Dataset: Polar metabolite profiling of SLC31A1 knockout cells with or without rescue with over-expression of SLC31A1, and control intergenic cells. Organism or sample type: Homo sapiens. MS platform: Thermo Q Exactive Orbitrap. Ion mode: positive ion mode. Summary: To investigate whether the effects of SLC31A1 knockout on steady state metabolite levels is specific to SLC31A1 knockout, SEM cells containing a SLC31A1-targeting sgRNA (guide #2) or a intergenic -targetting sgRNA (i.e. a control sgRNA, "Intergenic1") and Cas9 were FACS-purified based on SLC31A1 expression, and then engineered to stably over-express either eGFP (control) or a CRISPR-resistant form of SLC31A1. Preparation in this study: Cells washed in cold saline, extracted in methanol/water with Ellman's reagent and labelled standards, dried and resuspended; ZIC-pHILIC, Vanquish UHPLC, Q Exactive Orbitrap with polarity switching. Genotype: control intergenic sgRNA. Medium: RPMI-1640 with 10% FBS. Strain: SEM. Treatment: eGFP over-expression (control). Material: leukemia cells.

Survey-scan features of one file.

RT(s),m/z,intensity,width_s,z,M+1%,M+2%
442,70.065,2.2e7,13,1,7,-
442,116.067,8.4e6,14,-,-,-
442,121.081,3.9e6,16,-,-,-
442,157.097,3.0e6,22,-,-,-
442,116.103,2.5e6,11,-,-,-
444,118.086,1.4e7,11,-,-,-
444,116.075,7.6e6,19,1,13,65
444,75.076,4.4e6,13,-,-,-
444,116.065,3.3e6,21,1,8,8
444,116.037,2.6e6,17,-,-,-
445,116.071,1.1e9,14,1,0,-
445,122.084,1.2e8,21,-,-,-
445,117.074,6.1e7,21,1,2,-
445,158.092,3.6e6,17,1,6,-
447,116.066,9.6e6,14,1,3,3
447,116.076,3.1e6,17,-,-,-
447,116.037,2.7e6,8,-,-,-
448,112.087,4.9e6,11,-,-,-
448,241.155,2.6e6,24,1,13,-
452,165.054,2.6e6,6,-,-,-
456,113.035,5.5e6,14,1,4,-
458,122.081,3.2e6,13,1,4,-
460,182.081,5.6e7,14,1,9,-
460,165.055,1.4e7,14,1,8,-
460,136.076,1.3e7,14,1,8,-
460,206.102,1.1e7,22,1,8,1
460,147.044,2.7e6,14,1,9,-
460,119.049,2.6e6,11,1,8,-
461,192.108,5.3e7,13,-,-,-
461,170.092,1.4e7,19,1,8,-
461,174.085,1.0e7,13,-,-,-
461,145.100,1.0e7,13,-,-,-
461,219.097,8.1e6,21,1,9,2
461,123.044,4.8e6,14,1,7,-
461,191.105,3.0e6,13,-,-,-
463,128.071,6.7e6,10,1,6,49
463,104.071,5.1e6,13,-,-,-
466,189.087,3.6e7,16,1,7,-
466,171.076,5.8e6,16,1,7,-
472,162.112,5.0e7,18,1,7,1
477,146.118,2.8e7,18,1,8,-
479,146.980,4.0e6,58,1,5,-
485,175.108,1.2e7,19,1,7,-
487,118.086,8.5e6,53,-,-,-
488,106.086,2.5e7,6,-,-,-
488,385.129,2.5e6,16,1,13,-
492,198.089,2.5e6,13,1,7,-
495,173.092,3.9e6,14,1,9,-
498,166.053,3.4e7,13,1,6,6
498,172.067,3.2e7,13,-,-,-
498,74.096,7.9e6,43,-,-,-
498,149.027,3.3e6,13,1,6,15
498,154.043,3.0e6,11,-,-,-
500,106.086,6.2e7,19,1,5,1
503,225.048,8.9e6,11,1,7,-
503,88.076,4.1e6,27,1,5,-
504,203.066,1.2e8,14,1,8,1
504,185.056,4.0e7,13,1,8,1
504,167.045,1.6e7,13,-,-,-
504,137.034,1.0e7,13,1,6,-
504,204.086,8.1e6,13,1,9,-
504,155.045,4.4e6,14,1,7,-
504,344.091,2.6e6,13,1,18,-
506,187.071,5.6e6,11,1,8,-
508,247.058,1.3e7,11,1,6,2
508,269.040,3.3e6,10,-,-,-
509,118.086,6.6e6,18,-,-,-
509,160.060,2.9e6,13,-,-,-
511,178.071,6.6e6,13,1,6,-
511,303.049,2.5e6,10,1,10,-
512,244.081,3.6e6,11,1,13,-
512,247.140,2.5e6,14,1,11,-
514,143.045,2.3e7,11,1,5,-
514,196.073,8.7e6,11,1,6,-
514,323.012,4.1e6,16,1,8,8
514,298.094,3.9e6,11,1,9,-
514,208.081,3.7e6,25,1,9,15
514,125.035,3.4e6,11,-,-,-
514,190.071,2.8e6,13,1,8,-
514,166.061,2.5e6,11,-,-,-
516,212.095,6.8e7,19,1,7,4
516,132.102,1.9e7,19,1,6,-
516,104.071,8.9e6,54,1,4,-
516,204.044,5.5e6,18,1,8,5
516,114.091,4.9e6,21,1,7,-
517,219.097,4.4e6,14,1,8,-
517,239.139,4.3e6,24,1,14,-
517,228.196,2.8e6,77,-,-,-
517,192.087,2.6e6,10,1,7,39
517,189.087,2.5e6,19,-,-,-
519,147.040,3.9e6,8,-,-,-
519,258.045,3.0e6,8,-,-,-
522,274.092,3.1e6,14,1,12,-
527,102.055,4.2e6,6,1,15,-
528,125.076,1.4e7,6,-,-,-
530,110.071,1.0e7,6,-,-,-
530,713.067,8.0e6,14,1,8,89
530,711.070,6.5e6,14,1,9,-
530,86.060,6.2e6,6,-,-,-
530,338.050,4.8e6,14,-,-,-
530,717.061,4.1e6,14,-,-,-
530,446.054,3.8e6,14,-,-,-
530,340.047,3.8e6,17,-,-,-
530,444.057,3.7e6,14,-,-,-
530,709.073,3.6e6,14,-,-,-
530,448.050,3.2e6,14,-,-,-
530,501.054,2.8e6,13,-,-,-
530,497.060,2.5e6,14,-,-,-
532,120.065,8.6e7,10,1,4,1
532,102.055,1.4e7,8,1,4,-
532,74.060,8.8e6,10,-,-,-
532,499.057,4.1e6,13,-,-,-
532,335.082,3.5e6,29,-,-,-
532,107.065,2.6e6,10,-,-,-
533,132.066,4.4e8,14,1,5,1
533,156.077,9.7e7,10,1,6,1
533,284.106,1.8e7,13,1,8,-
533,86.060,1.7e7,11,1,6,-
533,440.061,1.4e7,10,1,23,16
533,146.165,1.3e7,10,-,-,-
533,114.055,7.6e6,10,-,-,-
533,124.999,5.3e6,8,-,-,-
533,258.092,4.7e6,14,-,-,-
533,283.110,4.6e6,11,-,-,-
533,164.085,4.2e6,8,-,-,-
533,439.065,3.7e6,14,-,-,-
533,233.077,3.6e6,8,-,-,-
535,104.107,9.6e7,6,-,-,-
535,165.088,8.6e7,10,-,-,-
535,362.084,7.1e7,10,1,12,2
535,361.087,1.8e7,10,-,-,-
535,118.079,1.5e7,10,-,-,-
535,90.055,1.2e7,6,-,-,-
535,280.092,9.9e6,14,1,13,-
535,258.099,8.7e6,13,-,-,-
535,262.103,8.1e6,8,2,20,-
535,259.108,7.8e6,11,-,-,-
535,132.102,7.8e6,14,-,-,-
535,184.073,7.4e6,14,1,7,-
535,118.086,5.4e6,21,-,-,-
535,83.060,5.1e6,97,-,-,-
535,446.159,4.8e6,6,-,-,-
535,132.071,3.2e6,14,-,-,-
535,251.124,2.8e6,11,-,-,-
535,258.132,2.7e6,16,-,-,-
535,422.050,2.7e6,8,-,-,-
535,397.154,2.6e6,5,-,-,-
535,132.060,2.6e6,13,-,-,-
535,261.605,2.4e6,6,-,-,-
536,258.110,2.2e9,11,1,9,1
536,132.076,2.2e8,13,1,4,-
536,336.087,2.5e7,13,1,10,4
536,441.163,2.3e7,11,1,20,4
536,432.143,5.2e6,10,1,16,-
536,515.213,2.9e6,8,-,-,-
536,133.074,2.4e6,10,-,-,-
539,105.110,7.6e6,14,1,7,-
541,104.107,1.3e8,5,1,6,-
541,334.090,9.0e6,27,-,-,-
543,90.055,2.2e7,11,1,4,-
543,129.066,1.4e7,14,1,6,-
543,94.062,4.8e6,13,-,-,-
546,333.086,7.7e7,29,-,-,-
546,86.060,5.9e6,6,-,-,-
547,132.102,1.3e7,13,1,7,-
547,355.068,6.7e6,24,1,13,5
547,114.091,3.8e6,13,-,-,-
549,118.086,4.8e6,19,-,-,-
549,323.095,3.1e6,18,1,10,-
551,265.112,8.6e6,38,-,-,-
552,74.096,4.9e6,6,-,-,-
552,101.071,4.7e6,6,-,-,-
552,248.035,2.8e6,13,-,-,-
554,170.058,6.3e7,14,1,4,1
554,146.092,1.2e7,13,1,6,-
554,348.070,3.7e6,14,1,13,-
555,147.070,3.0e6,14,-,-,-
557,169.058,4.2e6,13,-,-,-
559,147.076,5.5e8,16,1,0,1
559,130.050,4.5e8,16,1,6,1
559,148.080,3.0e7,16,1,2,-
559,84.044,2.2e7,14,1,4,-
559,664.117,1.8e7,16,1,24,6
559,171.076,1.6e7,18,1,8,-
560,101.071,7.6e6,10,1,4,-
560,130.055,3.0e6,18,1,18,87
562,148.073,4.0e6,16,1,6,-
562,147.082,3.9e6,16,-,-,-
565,126.022,3.2e7,13,1,2,4
565,132.102,9.6e6,6,-,-,-
565,123.055,5.9e6,24,1,8,-
565,101.071,4.6e6,10,1,7,-
567,146.165,1.5e7,40,-,-,-
567,131.118,3.6e6,6,-,-,-
568,133.061,5.5e7,13,1,4,1
568,361.183,5.0e6,13,1,16,-
568,87.055,4.3e6,10,-,-,-
568,116.034,3.0e6,10,1,6,-
570,104.071,2.2e7,6,-,-,-
571,90.055,8.1e6,13,1,4,-
571,155.043,3.5e6,10,-,-,-
573,74.096,6.0e6,38,-,-,-
576,104.071,3.4e7,11,1,5,-
576,118.086,1.4e7,18,1,5,-
576,87.044,6.0e6,13,1,5,-
576,86.060,5.6e6,13,1,5,-
576,144.982,4.4e6,21,-,-,-
581,132.102,1.8e7,18,1,8,-
583,399.145,6.8e7,10,1,15,4
583,131.118,2.6e7,19,1,7,-
583,114.091,1.4e7,19,1,7,-
583,298.097,6.5e6,11,1,10,-
583,123.055,3.3e6,10,-,-,-
584,106.050,9.8e6,14,-,-,-
584,76.039,2.9e6,13,-,-,-
587,216.063,1.0e7,13,1,7,-
587,185.070,8.3e6,8,-,-,-
587,395.161,3.7e6,19,-,-,-
587,222.029,3.5e6,21,-,-,-
589,102.055,1.3e7,5,-,-,-
591,427.106,1.3e7,14,1,14,-
591,184.008,7.3e6,14,-,-,-
591,98.984,3.9e6,21,-,-,-
592,184.073,3.4e9,18,1,5,1
592,367.139,4.1e8,14,1,11,2
592,148.060,3.8e8,14,1,5,1
592,130.050,1.1e8,14,1,6,-
592,262.050,6.7e7,26,1,4,2
592,102.055,1.7e7,14,1,6,-
592,84.044,1.7e7,13,1,6,-
592,125.000,1.4e7,18,-,-,-
592,339.108,1.0e7,14,1,10,-
592,550.206,1.0e7,11,1,22,-
592,185.070,9.4e6,13,-,-,-
592,156.042,6.3e6,14,-,-,-
592,389.121,3.7e6,14,-,-,-
592,154.074,3.3e6,14,-,-,-
594,184.141,6.4e6,13,-,-,-
594,184.087,4.7e6,18,-,-,-
594,184.004,3.7e6,11,-,-,-
594,184.056,3.3e6,14,-,-,-
594,148.054,2.6e6,14,-,-,-
594,184.058,2.6e6,21,-,-,-
595,184.082,1.8e7,19,-,-,-
595,184.062,8.9e6,19,-,-,-
595,184.089,3.9e6,21,-,-,-
597,206.055,1.9e7,24,1,7,-
597,146.165,1.0e7,13,-,-,-
597,184.137,3.2e6,11,-,-,-
597,264.047,2.5e6,24,-,-,-
597,263.049,2.5e6,21,-,-,-
602,136.060,7.6e6,18,-,-,-
602,176.103,2.4e6,13,-,-,-
603,508.073,9.7e6,13,1,15,7
603,688.135,6.7e6,11,1,24,11
603,340.028,2.6e6,43,-,-,-
605,505.069,1.6e8,13,1,19,7
605,74.096,5.9e6,6,1,8,-
605,527.052,4.5e6,13,1,24,10
605,134.045,3.9e6,13,-,-,-
606,147.076,5.0e6,58,1,7,-
606,306.075,2.4e6,13,-,-,-
608,132.102,1.8e7,82,1,6,-
610,428.037,1.3e7,16,1,12,-
611,74.096,6.1e6,6,-,-,-
611,104.071,3.0e6,11,-,-,-
616,156.077,2.8e6,43,-,-,-
616,165.088,2.6e6,43,-,-,-
618,608.089,6.6e6,14,1,19,5
618,120.065,3.0e6,13,1,5,-
619,166.071,8.3e7,16,1,6,1
619,245.113,4.9e6,16,1,14,-
619,204.087,4.0e6,16,1,9,4
632,231.098,5.2e6,14,1,11,-
632,254.087,3.0e6,16,1,9,-
639,83.060,3.6e6,212,-,-,-
640,188.176,1.1e7,45,1,9,-
643,263.124,8.0e6,13,1,12,1
655,104.071,3.6e6,190,-,-,-
655,184.048,3.1e6,10,-,-,-
659,136.062,9.0e6,10,-,-,-
659,706.226,3.0e6,27,-,-,-
659,617.949,2.9e6,26,-,-,-
661,212.095,3.6e7,30,1,7,4
661,618.074,3.0e6,26,-,-,-
663,508.003,7.6e7,13,1,12,3
663,529.971,1.7e7,14,1,24,16
663,570.999,9.5e6,14,1,26,16
663,706.083,2.8e6,26,-,-,-
663,618.199,2.4e6,27,-,-,-
671,405.009,6.0e6,13,1,11,3
671,422.036,3.1e6,14,1,11,4
671,584.089,2.5e6,13,1,19,5
675,136.062,2.0e7,27,1,5,-
675,247.094,3.8e6,18,1,10,-
675,180.050,3.8e6,11,1,6,-
677,291.130,5.8e6,11,1,10,-
678,130.050,3.4e6,50,-,-,-
685,305.098,1.3e7,13,1,13,2
685,148.060,7.8e6,37,-,-,-
685,203.150,5.2e6,18,1,8,-
685,343.054,2.6e6,13,1,11,8
686,327.080,1.1e7,11,1,11,2
686,350.156,7.1e6,13,1,15,2
686,157.170,6.3e6,42,1,10,-
686,709.935,4.9e6,40,1,5,-
686,709.792,3.8e6,39,-,-,-
686,827.923,2.8e6,40,2,101,-
688,710.078,5.1e6,40,-,-,-
688,710.221,3.8e6,39,-,-,-
691,242.642,8.2e6,18,2,25,-
691,277.103,4.8e6,11,1,11,-
693,828.257,3.6e6,39,-,-,-
695,828.090,3.9e6,40,-,-,-
695,710.365,2.4e6,43,-,-,-
704,146.165,2.9e6,24,1,7,-
725,484.976,9.7e6,13,1,11,4
725,74.096,8.0e6,135,-,-,-
725,502.002,7.1e6,13,1,12,4
725,547.972,3.0e6,13,1,22,14
725,506.945,2.7e6,13,1,25,17
733,189.160,3.2e6,18,1,9,-
745,483.992,5.9e6,15,1,10,3
754,132.102,8.2e6,141,-,-,-
754,116.071,6.2e6,16,1,6,-
754,133.097,5.6e6,15,1,6,-
762,146.165,9.1e6,28,1,8,-
767,161.128,8.8e6,18,1,7,-
767,144.102,3.4e6,20,1,7,-
771,74.096,6.7e6,34,-,-,-
785,74.096,6.3e6,11,-,-,-
785,523.998,5.3e6,13,1,11,4
789,74.096,5.5e6,11,-,-,-
802,74.096,5.5e6,7,-,-,-
806,74.096,5.5e6,8,-,-,-
813,130.086,4.5e6,8,1,7,-
815,218.186,2.5e6,55,1,10,-
816,147.113,7.9e6,19,1,6,-
818,155.127,1.2e7,18,-,-,-
818,130.086,4.3e6,11,1,7,-
818,113.107,3.8e6,232,-,-,-
819,137.103,5.8e6,18,-,-,-
824,344.059,2.6e7,11,1,13,2
824,322.077,2.4e7,11,1,12,2
824,367.135,9.3e6,11,1,15,3
824,360.033,4.4e6,11,1,12,6
826,74.096,8.5e6,24,-,-,-
831,74.096,5.6e6,8,-,-,-
844,83.060,2.7e6,93,-,-,-
847,175.119,2.9e8,24,1,7,-
847,176.116,4.3e6,23,1,6,-
847,158.092,2.6e6,24,1,7,-
850,130.097,3.0e6,18,1,7,-
850,184.124,3.0e6,24,-,-,-
852,185.127,6.1e7,24,1,0,-
858,113.107,3.8e6,10,-,-,-
858,136.062,3.3e6,11,-,-,-
865,132.102,4.8e6,15,-,-,-
878,74.096,7.1e6,16,-,-,-
929,132.102,6.3e6,69,-,-,-
929,113.107,3.6e6,180,-,-,-
940,74.096,8.0e6,59,-,-,-
940,158.165,2.7e6,88,1,9,-
958,74.096,5.7e6,20,-,-,-
961,132.102,6.0e6,106,-,-,-
976,74.096,5.0e6,8,-,-,-
981,74.096,5.8e6,18,-,-,-
1000,74.096,6.0e6,25,-,-,-
1000,172.133,2.4e6,454,-,-,-
1010,89.107,3.0e6,149,-,-,-
1017,118.086,4.7e6,62,-,-,-
1027,72.081,3.8e6,173,-,-,-
1035,72.081,4.0e6,5,-,-,-
1040,89.107,3.6e6,28,1,5,-
1045,74.096,5.6e6,7,-,-,-
1050,129.139,3.1e6,97,-,-,-
1051,89.107,3.9e6,11,-,-,-
1055,72.081,4.6e6,51,-,-,-
1056,89.107,3.8e6,8,-,-,-
1058,72.081,4.6e6,13,-,-,-
1059,89.107,3.4e6,11,-,-,-
1066,130.958,3.5e6,14,-,-,-
1069,402.882,1.7e7,25,1,6,4
1069,570.847,7.4e6,22,-,-,-
1069,296.918,7.1e6,30,-,-,-
1069,486.865,7.0e6,24,1,9,6
1069,464.883,5.4e6,27,-,-,-
1069,128.948,4.0e6,19,-,-,-
1069,548.865,3.5e6,21,-,-,-
1069,526.883,3.2e6,24,-,-,-
1069,632.847,3.1e6,24,1,10,-
1069,906.777,2.8e6,22,1,12,-
1069,738.812,2.8e6,22,-,-,-
1069,212.936,2.5e6,30,-,-,-
1070,318.900,2.2e7,27,1,4,2
1070,530.829,1.1e7,22,1,7,4
1070,614.811,8.7e6,22,1,9,-
1070,676.811,5.8e6,22,-,-,-
1070,654.829,4.6e6,22,-,-,-
1070,822.794,2.4e6,21,1,15,-
